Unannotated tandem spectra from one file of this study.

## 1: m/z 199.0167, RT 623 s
productMz:141.0112, y:1.00; productMz:199.0168, y:0.03
